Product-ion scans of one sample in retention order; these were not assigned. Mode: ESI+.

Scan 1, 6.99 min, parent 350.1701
46.0653(44)
84.0469(24)
88.0396(13)
102.0618(21)
130.0530(67)
136.0654(74)
137.0639(10)
138.0711(9)
148.0647(100)
158.0503(6)

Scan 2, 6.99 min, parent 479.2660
102.0547(4)
126.0582(3)
130.0546(5)
136.0638(4)
148.0681(5)
186.0849(4)
259.1556(12)
276.1795(59)
359.2260(4)
479.2673(100)

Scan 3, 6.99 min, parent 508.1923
70.0678(9)
156.0724(24)
173.0975(100)
184.0812(9)
233.0715(12)
276.1772(9)
308.1033(15)
344.1071(14)
361.1276(24)
479.2704(17)

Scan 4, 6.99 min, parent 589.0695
200.9422(10)
249.0614(3)
296.9693(6)
314.9743(3)
329.0278(5)
347.0358(4)
427.0104(100)

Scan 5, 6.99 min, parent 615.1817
112.0532(100)
324.0756(39)
427.0133(9)

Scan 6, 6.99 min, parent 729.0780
97.0298(66)
112.0532(25)
213.0217(14)
274.9850(9)
292.9939(9)
307.0509(7)
324.0756(11)
325.0580(30)
405.0264(100)
729.0762(9)

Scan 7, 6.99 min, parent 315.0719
41.0342(3)
69.0352(7)
70.0690(13)
72.0509(3)
97.0298(100)
103.0566(7)
114.0586(17)
182.0485(17)
239.0699(7)
257.0941(10)

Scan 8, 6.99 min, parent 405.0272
97.0312(100)
113.0343(2)
227.0710(2)

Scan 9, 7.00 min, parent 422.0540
97.0312(100)
227.0731(2)

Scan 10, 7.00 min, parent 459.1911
84.0469(5)
97.0312(100)
102.0575(10)
104.1065(5)
130.0562(7)
148.0664(15)
155.0855(5)
183.0834(5)
241.0863(22)
259.1013(12)

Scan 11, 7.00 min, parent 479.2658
70.0643(2)
112.0904(2)
175.1262(3)
186.0773(3)
258.1611(3)
259.1465(7)
276.1772(53)
359.2206(3)
461.2567(2)
479.2642(100)

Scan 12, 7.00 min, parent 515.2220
180.0931(100)
276.1772(9)
479.2673(22)

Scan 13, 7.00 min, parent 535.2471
70.0666(8)
168.0719(5)
180.0894(8)
186.0888(5)
199.1116(13)
204.1001(5)
226.0809(5)
227.1091(17)
332.1555(100)
535.2485(8)

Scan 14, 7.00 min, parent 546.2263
126.0566(20)
136.0670(10)
138.0595(15)
168.0701(15)
186.0830(20)
204.0981(100)
222.1048(15)
264.1157(15)
332.1555(15)
366.1579(15)

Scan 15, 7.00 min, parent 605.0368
126.0551(7)
147.0830(11)
180.0969(40)
186.0773(18)
204.0921(45)
363.0102(20)
378.9665(18)
442.9725(100)
474.9941(11)
605.0380(25)

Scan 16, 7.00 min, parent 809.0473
97.0325(26)
180.1026(7)
204.0961(13)
273.0681(7)
274.9780(20)
405.0208(100)
442.9755(13)
485.0070(26)
560.8499(13)
809.0507(26)

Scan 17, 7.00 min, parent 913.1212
84.0830(3)
119.0010(3)
204.0841(3)
405.0349(10)
427.0104(100)
509.1030(10)
589.0566(71)
750.0618(6)
751.0590(28)
755.0815(6)

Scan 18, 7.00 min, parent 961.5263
203.7610(1)
214.0732(1)
218.9285(1)
226.1253(1)
427.0074(2)
589.0634(2)
670.0833(2)
913.1548(2)
958.5476(2)
961.5217(100)

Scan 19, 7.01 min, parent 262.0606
60.0838(5)
70.0702(8)
84.0469(8)
86.0975(35)
130.0531(8)
142.0360(5)
158.9598(8)
166.9642(5)
184.9728(100)
244.0501(8)

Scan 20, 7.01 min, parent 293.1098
56.0524(3)
60.0468(3)
74.0641(5)
86.0610(21)
88.0409(19)
102.0576(7)
104.0750(4)
114.0601(22)
132.0690(100)
160.0638(50)

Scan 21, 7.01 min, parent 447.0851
97.0298(4)
112.0533(100)
220.0424(2)
324.0808(5)

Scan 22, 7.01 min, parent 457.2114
70.0678(38)
97.0298(16)
102.0576(22)
112.0518(100)
123.0563(16)
185.0971(22)
213.0915(35)
227.1113(22)
306.1233(16)
342.1418(52)

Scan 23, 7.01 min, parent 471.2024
102.0590(40)
116.0727(80)
123.0578(40)
130.0531(80)
131.0551(40)
136.0671(40)
147.0813(100)
225.0932(80)
273.1216(60)
387.1135(80)

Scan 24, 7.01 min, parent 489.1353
184.0775(32)
226.0895(6)
264.0496(100)
280.1078(5)
360.0736(37)
378.0862(19)
489.1323(6)

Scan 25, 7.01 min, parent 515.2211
180.0951(100)
184.0813(3)
264.0473(7)
360.0763(8)

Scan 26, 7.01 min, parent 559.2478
49.9767(3)
70.0702(3)
97.0326(3)
129.1044(6)
135.0706(3)
136.0622(46)
138.0678(3)
180.0932(100)
348.0813(73)
426.9902(6)

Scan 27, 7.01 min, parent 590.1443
180.0913(3)
296.1031(3)
299.0194(2)
317.0255(3)
427.0076(6)
428.0072(6)
443.0851(13)
461.0939(20)
572.1257(29)
590.1386(100)

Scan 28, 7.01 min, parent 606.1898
180.0894(14)
204.0922(14)
298.1476(14)
355.0854(18)
403.1959(95)
443.0762(18)
477.1469(100)
572.1157(18)
588.0988(38)
590.1386(43)

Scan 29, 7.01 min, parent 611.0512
70.0678(7)
120.0843(14)
355.0775(14)
356.0898(21)
403.1987(14)
448.9916(100)
477.1347(14)
588.1056(14)
606.1103(28)
611.0438(14)

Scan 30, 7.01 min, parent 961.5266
80.9756(2)
174.0047(2)
182.1283(2)
267.1323(2)
278.7125(4)
317.7992(2)
332.2068(2)
346.0627(2)
958.5392(4)
961.5352(100)

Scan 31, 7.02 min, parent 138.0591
67.9895(25)
69.0364(25)
84.0804(25)
93.0608(25)
94.0722(25)
95.0521(25)
96.0453(100)
120.0427(25)
121.0333(25)
122.0419(25)

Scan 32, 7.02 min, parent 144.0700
41.0397(43)
42.0642(43)
43.0184(43)
45.0108(43)
49.9935(43)
54.0442(50)
55.0197(43)
70.0667(100)
84.0791(50)
113.0313(100)

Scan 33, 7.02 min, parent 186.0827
44.0505(19)
60.0555(29)
70.0667(19)
72.0438(19)
80.0513(19)
96.0467(100)
98.0625(65)
100.9899(29)
138.0596(29)
144.0716(29)

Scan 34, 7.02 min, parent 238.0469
43.0194(24)
55.0228(24)
58.9951(24)
74.9923(36)
102.9896(75)
105.0061(36)
120.9993(100)
126.0551(36)
138.0051(36)
184.0107(48)

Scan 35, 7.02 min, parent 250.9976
59.0512(8)
70.0667(12)
72.0462(8)
76.0242(8)
84.0482(32)
114.0586(12)
130.0515(17)
158.9580(17)
196.9717(55)
223.9876(100)

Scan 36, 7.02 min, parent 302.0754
60.0457(18)
84.0456(28)
96.0522(18)
98.0653(28)
108.0492(28)
126.0583(100)
138.0612(37)
144.0665(54)
168.0684(67)
206.0282(46)

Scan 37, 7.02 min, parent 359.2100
70.0655(100)
84.0804(24)
88.0766(24)
115.0529(24)
126.0614(35)
129.1044(35)
130.0932(24)
147.1188(24)
184.1118(24)
244.1796(59)

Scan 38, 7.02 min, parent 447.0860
97.0312(3)
112.0548(100)
324.0681(4)

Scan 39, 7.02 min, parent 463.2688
70.0643(3)
85.0847(3)
97.0298(11)
112.0533(100)
129.1044(6)
130.0868(6)
204.1464(6)
220.0445(6)
324.0631(8)
342.0378(6)

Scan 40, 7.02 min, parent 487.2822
70.0690(1)
129.1076(2)
229.1405(2)
237.1443(2)
294.1643(2)
326.1968(4)
398.2277(2)
416.2441(14)
470.2587(4)
487.2878(100)

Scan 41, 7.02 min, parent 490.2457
241.1344(4)
264.0473(6)
265.0439(3)
273.1309(5)
322.1634(2)
357.2019(4)
375.2087(10)
455.2160(2)
487.2909(6)
490.2457(100)

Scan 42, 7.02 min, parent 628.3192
70.0631(7)
74.0617(7)
241.1475(7)
260.0320(7)
273.1355(14)
297.1632(28)
332.1658(11)
357.2099(11)
375.2142(18)
490.2426(100)

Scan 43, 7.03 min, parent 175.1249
56.0524(3)
60.0577(6)
70.0667(100)
71.0489(6)
72.0903(3)
74.0243(3)
75.9740(3)
84.0869(6)
86.0089(3)
88.0212(3)

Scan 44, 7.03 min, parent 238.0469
55.0187(15)
73.0325(25)
74.9923(15)
86.0076(20)
86.9932(25)
102.9840(50)
120.9978(100)
126.0568(20)
132.0158(30)
184.0127(20)

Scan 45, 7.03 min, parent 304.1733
60.0588(27)
70.0690(36)
84.0470(49)
102.0576(27)
115.0906(27)
116.0742(50)
123.0595(27)
128.0750(27)
156.0708(36)
175.1264(100)

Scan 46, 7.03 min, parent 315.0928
70.0679(3)
97.0340(5)
137.1052(2)
138.0547(2)
154.0146(3)
182.0468(23)
211.0757(1)
239.0701(4)
257.0808(18)
315.0894(100)

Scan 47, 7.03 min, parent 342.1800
70.0655(8)
97.0312(100)
113.0373(6)
245.1206(4)
315.0894(4)

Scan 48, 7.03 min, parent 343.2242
70.0667(8)
72.0820(100)
97.0299(41)
98.0319(24)
113.0359(4)
116.0773(3)
175.1208(4)
245.1206(3)
246.1249(3)
255.1578(3)

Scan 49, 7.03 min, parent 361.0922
70.0667(23)
72.0820(31)
97.0312(23)
123.0610(23)
136.0655(39)
152.0380(23)
167.0443(53)
195.0888(23)
278.0818(39)
296.0959(100)

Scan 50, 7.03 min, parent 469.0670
120.9700(9)
134.0387(37)
136.0639(7)
137.0673(5)
152.0588(5)
155.0856(5)
196.0321(12)
237.0665(7)
340.1044(7)
346.0524(100)

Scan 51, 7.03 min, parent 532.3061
57.0681(3)
67.9096(3)
112.0489(3)
115.0318(3)
129.1045(3)
143.0210(12)
346.0602(6)
497.2691(6)
515.2929(6)
532.3073(100)

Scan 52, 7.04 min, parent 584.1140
97.0299(100)
227.0754(4)
274.9783(12)
292.9918(9)
307.0487(13)
405.0268(56)

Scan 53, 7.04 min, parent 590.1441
97.0326(11)
274.9783(2)
405.0268(7)
427.0020(9)
428.0045(11)
443.0912(11)
461.1001(21)
572.1193(28)
584.1761(3)
590.1492(100)

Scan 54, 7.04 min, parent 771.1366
112.0489(8)
324.0683(100)
362.0713(8)
427.9755(8)
443.0853(8)
447.0880(20)
461.1031(8)
572.1361(19)
590.1355(37)
590.3096(12)

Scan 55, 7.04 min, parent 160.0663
55.0604(25)
56.0545(25)
58.9962(50)
68.0521(25)
70.0655(25)
71.0027(25)
72.0868(25)
86.0063(25)
100.0782(75)
114.0452(100)

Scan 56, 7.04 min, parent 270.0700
70.0667(100)
71.0678(50)
84.0199(50)
86.0950(50)
108.8440(50)
110.0687(50)
123.0626(50)
134.0289(50)
136.0672(50)
224.0718(100)

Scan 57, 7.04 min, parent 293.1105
60.0468(2)
74.0630(6)
86.0624(15)
88.0397(9)
102.0590(3)
114.0602(15)
132.0707(100)
160.0657(52)

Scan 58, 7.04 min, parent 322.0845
84.0470(5)
109.0802(9)
130.0516(9)
132.0659(9)
153.0743(6)
155.0856(100)
156.0971(7)
181.0659(88)
182.0790(7)
256.1038(17)

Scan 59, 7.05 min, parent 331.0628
98.9874(84)
123.0595(37)
124.0076(49)
126.0252(37)
155.0874(62)
181.0697(62)
207.0523(100)
225.0659(49)
251.0417(70)
269.0562(49)

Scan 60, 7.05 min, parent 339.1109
109.0772(4)
131.0487(4)
153.0725(5)
154.0792(5)
155.0874(59)
156.0954(7)
181.0678(100)
182.0752(10)
256.1038(16)
257.1124(4)

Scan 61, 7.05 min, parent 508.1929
155.0856(20)
156.0708(33)
173.0976(100)
179.0556(9)
181.0659(16)
233.0674(21)
308.1060(11)
344.1022(19)
361.1306(27)
433.1516(9)

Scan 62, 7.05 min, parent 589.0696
173.1032(4)
249.0527(5)
276.1634(5)
296.9599(5)
314.1570(5)
314.9696(4)
329.0230(5)
347.0361(4)
375.2443(5)
427.0049(100)

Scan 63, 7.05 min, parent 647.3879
129.1029(8)
244.1776(5)
314.1346(5)
324.0683(5)
329.2372(8)
343.1878(5)
427.0195(14)
444.2990(51)
589.3062(49)
647.3858(100)

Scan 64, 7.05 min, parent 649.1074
91.1215(16)
97.0312(82)
136.0639(33)
227.0817(33)
325.0557(65)
348.0920(100)
426.9991(49)
444.3079(33)
589.0435(33)
647.4036(65)

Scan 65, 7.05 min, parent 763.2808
221.1468(25)
245.0612(25)
285.0621(25)
308.0962(50)
327.1317(100)
327.9863(25)
419.1366(50)
649.3647(50)
688.2348(75)
745.2744(50)

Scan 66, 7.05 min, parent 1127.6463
53.9988(1)
116.1287(1)
204.1626(1)
265.0395(1)
327.1367(1)
328.6739(1)
763.2797(2)
821.6359(2)
1124.2010(2)
1127.6434(100)

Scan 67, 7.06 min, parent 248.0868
55.0228(28)
72.0879(28)
84.0481(100)
85.0302(18)
97.0325(28)
98.9887(18)
101.0293(18)
136.0669(46)
137.0721(46)
138.0611(46)

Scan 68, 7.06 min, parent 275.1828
56.0502(8)
83.0628(100)
84.0829(100)
101.0745(13)
102.0603(13)
128.0844(13)
129.1059(80)
130.0882(40)
147.1170(38)
239.1611(17)

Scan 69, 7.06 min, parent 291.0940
70.0301(7)
74.0242(15)
88.0409(100)
98.0234(3)
116.0362(7)
124.0450(3)
129.1027(3)
130.0498(19)
134.0499(25)
158.0467(3)

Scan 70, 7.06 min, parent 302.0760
84.0481(18)
98.0624(28)
108.0506(35)
109.0330(17)
126.0566(100)
138.0528(30)
144.0664(19)
150.0601(31)
168.0645(27)
206.0280(36)

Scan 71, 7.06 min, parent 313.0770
41.0261(33)
52.9719(33)
70.0654(100)
85.0600(33)
91.0543(67)
95.0602(33)
126.0676(67)
156.0302(100)
198.0479(67)
206.0340(67)

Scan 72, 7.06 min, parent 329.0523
70.0642(13)
80.9743(4)
98.9873(100)
116.0741(9)
155.0871(9)
175.1187(9)
195.0806(9)
197.1077(18)
208.0826(9)
232.1069(13)

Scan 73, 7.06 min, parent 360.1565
70.0654(100)
81.0362(13)
85.0315(26)
88.0422(13)
109.0316(13)
115.0950(13)
116.0710(13)
145.0515(20)
185.0950(36)
245.1202(62)

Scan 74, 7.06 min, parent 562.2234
58.9972(14)
84.0494(14)
126.0581(57)
133.0689(29)
168.0737(29)
204.0980(100)
261.0230(29)
359.1298(29)
398.3704(29)
464.1222(29)

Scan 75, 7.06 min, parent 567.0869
97.0325(50)
126.0581(50)
155.0854(25)
168.2085(25)
177.0413(75)
204.0960(25)
310.2010(75)
438.1111(75)
492.1327(100)
550.1245(50)

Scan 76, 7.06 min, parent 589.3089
72.0843(5)
86.0974(3)
215.1065(3)
276.1653(6)
286.1518(6)
314.1441(8)
329.0276(3)
375.2328(6)
427.0014(44)
589.3053(100)

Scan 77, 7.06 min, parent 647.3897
84.0494(8)
129.1075(16)
244.1706(12)
286.1470(8)
314.1441(8)
329.2188(12)
346.0388(12)
427.0101(12)
444.3013(100)
589.2985(20)

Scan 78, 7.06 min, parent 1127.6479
189.9949(1)
209.2519(1)
249.8826(1)
276.6934(1)
352.8878(2)
444.3073(2)
647.4026(4)
1094.5464(2)
1124.1663(2)
1127.6465(100)

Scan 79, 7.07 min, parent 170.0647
56.0513(5)
68.0520(10)
72.0819(35)
81.0451(8)
83.0628(69)
95.0629(7)
96.0700(43)
97.0823(17)
109.0785(28)
124.0904(100)

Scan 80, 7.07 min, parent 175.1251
60.0576(15)
68.0520(5)
70.0666(100)
71.0499(5)
72.0831(6)
81.0489(5)
83.0654(4)
84.0842(5)
101.0209(5)
124.0888(11)

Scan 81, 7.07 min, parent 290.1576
70.0666(46)
76.0425(31)
84.0842(31)
85.0639(31)
88.0409(46)
95.0602(46)
112.0874(46)
116.0725(46)
175.1224(100)
187.0600(46)

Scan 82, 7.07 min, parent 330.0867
98.9873(17)
152.0360(23)
201.0377(37)
210.0312(17)
237.0424(23)
255.0542(23)
285.0593(91)
312.0826(42)
313.0590(23)
330.0889(100)

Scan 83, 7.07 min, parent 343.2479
70.0666(4)
72.0819(100)
97.0297(9)
98.0346(7)
175.1242(3)

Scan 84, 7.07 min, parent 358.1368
70.0654(54)
72.0819(68)
123.0546(68)
129.1075(27)
143.0342(41)
243.1067(100)
244.1838(82)
285.1209(41)
341.1154(41)
358.1371(79)

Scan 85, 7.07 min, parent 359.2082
70.0678(64)
84.0816(48)
88.0738(32)
123.0561(48)
129.1059(32)
144.0394(32)
147.1170(64)
185.0969(32)
226.1653(48)
244.1728(100)

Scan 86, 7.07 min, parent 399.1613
56.0513(10)
97.0297(69)
100.0781(10)
102.0589(42)
116.0725(10)
136.0686(83)
244.1794(10)
250.1048(100)
264.1018(10)
298.1133(15)

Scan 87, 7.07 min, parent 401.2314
70.0666(52)
112.0904(31)
157.1152(31)
175.1242(52)
196.1164(31)
245.1224(31)
250.1070(31)
254.1684(66)
272.1768(70)
384.2042(100)

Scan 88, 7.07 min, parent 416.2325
70.0654(14)
84.0829(31)
129.1027(12)
147.1153(16)
173.0955(9)
185.1045(9)
204.1422(34)
213.0954(9)
244.1750(9)
301.1957(100)

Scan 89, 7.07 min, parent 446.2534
70.0654(100)
175.1242(67)
201.0935(100)
211.1142(67)
229.0850(67)
244.1728(100)
258.1451(67)
298.9924(100)
301.1981(67)
331.0599(100)

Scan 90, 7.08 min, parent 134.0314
43.0194(52)
44.0505(6)
46.0320(15)
64.9284(12)
70.0314(29)
74.0242(100)
88.0409(12)
97.0907(3)
103.0396(3)
105.1098(3)

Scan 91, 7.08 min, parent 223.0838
56.0513(4)
88.0238(100)
134.0321(20)

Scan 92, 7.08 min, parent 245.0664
56.0503(9)
70.0667(35)
80.0525(15)
88.0225(100)
112.0533(34)
114.0391(12)
134.0321(47)
142.0377(29)
156.0163(9)
184.0870(12)

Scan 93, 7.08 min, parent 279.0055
57.0713(26)
81.0350(2)
84.0830(11)
121.0333(3)
145.9603(4)
149.0291(100)
177.9552(2)
201.0518(9)

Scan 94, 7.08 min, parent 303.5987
70.0714(15)
84.0456(100)
97.0547(15)
98.0708(15)
102.0576(15)
108.0463(15)
123.0547(23)
149.0239(54)
175.1225(23)
201.0558(23)

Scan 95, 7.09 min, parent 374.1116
46.0673(75)
70.0667(75)
84.0495(50)
98.9874(50)
102.0604(50)
123.0610(100)
140.0798(75)
181.1036(75)
197.1059(75)
287.1443(75)

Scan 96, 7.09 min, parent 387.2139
70.0667(66)
112.0890(50)
136.0671(33)
175.1300(33)
195.1240(33)
231.1040(33)
254.1664(50)
272.1887(83)
370.1976(66)
387.2186(100)

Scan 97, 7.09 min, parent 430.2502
67.9246(33)
70.0690(67)
129.1092(100)
213.0915(67)
282.1107(67)
283.1810(67)
301.1984(100)
315.2140(100)
342.1106(67)
387.2186(67)

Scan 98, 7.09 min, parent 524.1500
97.0312(11)
134.0338(23)
136.0654(29)
145.0516(11)
163.0666(11)
164.0678(11)
223.0862(100)
232.0921(17)
348.0839(11)
395.1767(11)

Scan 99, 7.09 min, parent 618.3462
67.9837(7)
97.0326(14)
97.9234(7)
114.0721(7)
134.0289(7)
136.0671(14)
223.0757(14)
232.0857(14)
600.3391(14)
618.3469(100)

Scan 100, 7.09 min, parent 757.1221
136.0687(13)
232.0900(20)
250.0961(13)
348.0892(28)
410.0454(8)
444.0974(8)
508.0320(13)
604.0534(32)
622.0674(13)
757.1222(100)

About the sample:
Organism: Homo sapiens
Mass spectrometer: ABI Sciex 6600 TripleTOF
Study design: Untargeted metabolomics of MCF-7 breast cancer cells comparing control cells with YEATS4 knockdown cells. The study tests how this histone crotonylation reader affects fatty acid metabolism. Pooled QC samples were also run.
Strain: MCF-7
Genotype: wild type
Material: breast cancer cells
Run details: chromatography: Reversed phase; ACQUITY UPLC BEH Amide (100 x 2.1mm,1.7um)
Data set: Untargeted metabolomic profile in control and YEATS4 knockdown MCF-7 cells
